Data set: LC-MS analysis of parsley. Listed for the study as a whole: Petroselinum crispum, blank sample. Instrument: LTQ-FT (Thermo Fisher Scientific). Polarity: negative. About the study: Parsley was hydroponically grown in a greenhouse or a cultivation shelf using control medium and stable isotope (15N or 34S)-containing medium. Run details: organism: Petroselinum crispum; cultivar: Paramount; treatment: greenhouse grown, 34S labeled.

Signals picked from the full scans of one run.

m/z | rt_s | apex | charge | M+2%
277.2176 | 4872 | 7.7e4 | 1 | -
526.3151 | 4872 | 3.5e4 | 1 | -
1338.8594 | 4872 | 2.5e4 | 1 | -
549.2844 | 4872 | 1.9e4 | 1 | 35
1073.6281 | 4872 | 1.7e4 | - | -
253.0932 | 4872 | 1.4e4 | - | -
845.4478 | 4872 | 1.1e4 | 1 | -
727.3948 | 4877 | 1.1e4 | 1 | -
699.3808 | 4886 | 1.3e5 | 1 | 9
653.3753 | 4886 | 6.9e4 | 1 | 9
931.4907 | 4914 | 1.6e4 | 1 | -
452.2784 | 4919 | 2.0e4 | 1 | -
725.4003 | 4919 | 1.0e4 | 1 | -
1083.6635 | 4924 | 1.1e5 | 1 | -
1343.8754 | 4924 | 2.4e4 | 1 | 36
554.3020 | 4924 | 1.8e4 | 1 | 31
632.3179 | 4924 | 1.6e4 | 1 | -
581.3213 | 4924 | 1.4e4 | 1 | -
648.2934 | 4924 | 1.1e4 | 1 | -
279.2333 | 4930 | 1.7e4 | 1 | -
885.4470 | 4930 | 1.2e4 | - | -
1078.6456 | 4935 | 1.9e4 | 1 | -
709.2295 | 4945 | 7.6e4 | 1 | 12
513.3071 | 4945 | 5.5e4 | 1 | 5
277.2176 | 4945 | 2.8e4 | 1 | -
743.4848 | 4945 | 2.1e4 | 1 | -
515.1717 | 4945 | 1.5e4 | 1 | -
447.2512 | 4945 | 1.3e4 | 1 | -
339.2001 | 4945 | 1.3e4 | 1 | -
549.2839 | 4945 | 1.0e4 | - | -
407.2650 | 4945 | 1.0e4 | 1 | -
782.4162 | 4961 | 1.3e4 | 1 | -
483.2024 | 4961 | 1.2e4 | 1 | -
784.4108 | 4967 | 2.5e4 | 1 | -
739.3897 | 4967 | 1.4e4 | 1 | -
931.4921 | 4967 | 1.3e4 | 1 | -
861.4733 | 4967 | 1.1e4 | - | -
655.3705 | 4972 | 6.4e4 | 1 | -
693.3859 | 4972 | 4.2e4 | 1 | -
722.4604 | 4972 | 1.6e4 | - | -
673.3806 | 4980 | 1.3e4 | 1 | -
863.4938 | 4988 | 4.5e4 | 1 | 18
1210.7885 | 4993 | 4.1e4 | 1 | -
453.2255 | 4993 | 2.7e4 | 1 | -
885.4756 | 4993 | 2.3e4 | 1 | 18
449.2544 | 4993 | 2.1e4 | 1 | -
469.2000 | 4993 | 1.9e4 | 1 | -
285.2074 | 4993 | 1.7e4 | - | -
901.4494 | 4993 | 1.5e4 | 1 | 28
1196.7733 | 5002 | 6.5e4 | 1 | 32
371.2227 | 5002 | 5.5e4 | 1 | -
370.2152 | 5002 | 3.2e4 | - | -
417.2289 | 5002 | 1.4e4 | - | -
884.5293 | 5006 | 2.0e4 | - | -
857.5176 | 5011 | 2.9e4 | 1 | -
339.2536 | 5016 | 1.5e4 | - | -
520.2663 | 5016 | 1.3e4 | 1 | -
905.5623 | 5020 | 1.3e5 | 1 | 13
255.2333 | 5020 | 8.5e4 | 1 | -
552.2034 | 5020 | 3.7e4 | 1 | -
1231.8257 | 5020 | 3.4e4 | 1 | 30
533.1808 | 5020 | 1.3e4 | - | -
535.3127 | 5028 | 1.5e4 | 1 | -
709.3795 | 5033 | 2.3e4 | 1 | -
630.9611 | 5047 | 2.0e4 | - | -
695.4630 | 5066 | 1.9e4 | - | -
373.2386 | 5073 | 1.9e4 | 1 | -
478.2945 | 5073 | 1.5e4 | 1 | -
764.5237 | 5083 | 1.5e4 | - | -
737.4132 | 5083 | 1.4e4 | 1 | 16
695.4041 | 5087 | 1.3e5 | 1 | 11
741.4069 | 5087 | 1.2e5 | 1 | -
731.3783 | 5087 | 2.3e4 | 1 | 41
783.4168 | 5087 | 1.0e4 | 1 | 26
540.3310 | 5104 | 2.7e4 | 1 | -
841.4562 | 5113 | 2.9e4 | 1 | 14
887.4634 | 5117 | 2.7e4 | 1 | 19
841.4946 | 5138 | 5.7e4 | 1 | 14
795.4901 | 5138 | 4.3e4 | 1 | -
478.2944 | 5154 | 6.1e4 | 1 | 4
693.3879 | 5154 | 1.9e4 | 1 | -
757.4003 | 5154 | 1.1e4 | - | -
875.4636 | 5159 | 2.6e4 | 1 | 15
773.4333 | 5167 | 6.7e4 | 1 | 10
695.4091 | 5167 | 4.8e4 | 1 | 15
520.2688 | 5176 | 4.4e4 | 1 | 6
433.2360 | 5176 | 1.4e4 | 1 | -
561.3285 | 5182 | 1.2e5 | 1 | 7
674.4040 | 5182 | 4.5e4 | 1 | 7
515.3228 | 5182 | 3.4e4 | 1 | -
279.2333 | 5182 | 2.4e4 | 1 | -
681.3854 | 5192 | 7.2e4 | 1 | -
483.2734 | 5192 | 6.0e4 | 1 | 9
727.3913 | 5198 | 1.3e4 | 1 | -
881.4514 | 5198 | 1.2e4 | - | -
671.3637 | 5203 | 2.5e4 | 1 | 14
803.5634 | 5203 | 1.6e4 | - | -
655.3711 | 5203 | 1.1e4 | 1 | -
875.4635 | 5207 | 2.6e4 | 1 | 14
723.4314 | 5212 | 1.8e4 | 1 | -
769.4387 | 5212 | 1.4e4 | 1 | -
1319.8779 | 5227 | 1.8e4 | 1 | 29
1035.6634 | 5232 | 1.2e5 | 1 | 20
530.3022 | 5232 | 1.8e4 | 1 | 38
557.3211 | 5232 | 1.4e4 | 1 | -
608.3222 | 5232 | 1.4e4 | 1 | -
624.2938 | 5232 | 1.4e4 | - | -
722.4098 | 5232 | 1.1e4 | - | -
255.2334 | 5237 | 1.6e4 | 1 | -
561.3285 | 5255 | 2.7e4 | 1 | -
269.0821 | 5255 | 1.1e4 | - | -
515.3223 | 5255 | 1.1e4 | - | -
1084.7217 | 5261 | 1.6e4 | 1 | -
781.4383 | 5261 | 1.5e4 | 1 | -
566.3468 | 5281 | 6.7e4 | 1 | 6
580.3259 | 5281 | 3.0e4 | 1 | -
546.3207 | 5281 | 1.7e4 | 1 | -
562.3152 | 5281 | 1.3e4 | 1 | -
506.3260 | 5281 | 1.1e4 | 1 | -
739.3899 | 5297 | 3.0e4 | 1 | 23
693.3891 | 5297 | 1.1e4 | 1 | -
175.0251 | 5313 | 1.4e4 | - | -
453.1690 | 5313 | 1.0e4 | - | -
380.9768 | 5323 | 1.6e4 | 1 | -
593.2740 | 5327 | 2.1e4 | 1 | -
521.2186 | 5327 | 1.8e4 | 1 | -
504.3098 | 5327 | 1.4e4 | 1 | -
721.4178 | 5332 | 1.6e4 | 1 | 16
802.5595 | 5336 | 3.1e4 | - | -
901.4805 | 5348 | 1.4e4 | 1 | -
466.2939 | 5348 | 1.1e4 | 1 | -
696.4692 | 5354 | 1.0e4 | - | -
697.4187 | 5358 | 1.4e4 | 1 | -
685.3804 | 5367 | 8.7e4 | 1 | 10
639.3750 | 5367 | 1.6e4 | 1 | -
707.4009 | 5377 | 1.1e4 | - | -
785.4334 | 5382 | 3.0e4 | 1 | 17
459.2756 | 5382 | 2.8e4 | 1 | -
901.4804 | 5382 | 1.3e4 | 1 | -
762.4558 | 5387 | 2.2e4 | 1 | -
697.3732 | 5387 | 1.1e4 | - | -
506.3259 | 5393 | 2.0e4 | 1 | -
566.3467 | 5399 | 1.1e5 | 1 | 7
674.4041 | 5430 | 4.2e4 | 1 | 9
459.2756 | 5430 | 2.5e4 | 1 | 6
537.3282 | 5430 | 2.0e4 | 1 | -
947.5225 | 5449 | 1.1e4 | 1 | 17
830.5909 | 5454 | 3.0e4 | - | -
743.4851 | 5464 | 1.9e4 | 1 | -
753.4066 | 5472 | 7.5e4 | 1 | 13
650.4037 | 5476 | 4.5e4 | 1 | 9
707.4007 | 5476 | 1.4e4 | - | -
746.5042 | 5476 | 1.1e4 | - | -
448.2552 | 5481 | 1.6e4 | 1 | -
695.4658 | 5493 | 2.4e4 | - | -
723.4320 | 5493 | 2.3e4 | 1 | -
552.5007 | 5493 | 1.5e4 | 1 | -
447.2521 | 5497 | 6.4e4 | - | -
279.2333 | 5497 | 2.8e4 | - | -
769.4379 | 5497 | 1.7e4 | 1 | -
933.5033 | 5518 | 1.3e4 | 1 | -
905.4659 | 5524 | 1.8e4 | 1 | 49
685.3801 | 5528 | 3.2e4 | 1 | 10
769.4375 | 5532 | 1.3e4 | 1 | -
711.3969 | 5555 | 7.6e4 | 1 | 11
665.3901 | 5555 | 1.8e4 | 1 | -
927.4954 | 5564 | 3.3e4 | 1 | 17
881.4906 | 5564 | 1.1e4 | - | -
823.5201 | 5572 | 1.3e4 | - | -
828.5764 | 5596 | 2.6e4 | - | -
832.5065 | 5601 | 1.0e5 | - | -
819.5009 | 5601 | 1.1e4 | - | -
829.5777 | 5615 | 1.4e4 | - | -
872.5299 | 5626 | 4.3e4 | 1 | -
833.5097 | 5638 | 3.2e4 | - | -
778.5602 | 5638 | 1.7e4 | - | -
693.3880 | 5638 | 1.5e4 | 1 | -
687.3965 | 5642 | 1.1e4 | 1 | -
757.4377 | 5653 | 6.1e4 | 1 | 9
823.4838 | 5699 | 1.2e4 | - | -
853.4817 | 5710 | 1.2e4 | 1 | -
447.2262 | 5715 | 6.4e4 | 1 | -
743.4294 | 5715 | 2.7e4 | 1 | -
403.2497 | 5715 | 2.0e4 | 1 | -
715.3837 | 5720 | 8.5e4 | 1 | 41
1405.8260 | 5720 | 3.7e4 | 1 | 32
249.1865 | 5720 | 3.0e4 | 1 | -
211.1343 | 5720 | 3.0e4 | 1 | -
742.4029 | 5720 | 1.6e4 | - | -
1484.9900 | 5720 | 1.2e4 | 1 | -
755.4222 | 5725 | 1.1e4 | 1 | -
480.3101 | 5743 | 3.1e4 | 1 | -
691.4069 | 5755 | 7.9e4 | 1 | 8
727.3807 | 5761 | 2.7e4 | 1 | 42
663.4276 | 5765 | 4.2e4 | 1 | 11
843.3390 | 5769 | 1.2e4 | 1 | -
813.4647 | 5774 | 1.6e4 | 1 | -
339.2002 | 5778 | 1.1e4 | - | -
713.4170 | 5794 | 1.9e4 | - | -
712.4932 | 5794 | 1.2e4 | - | -
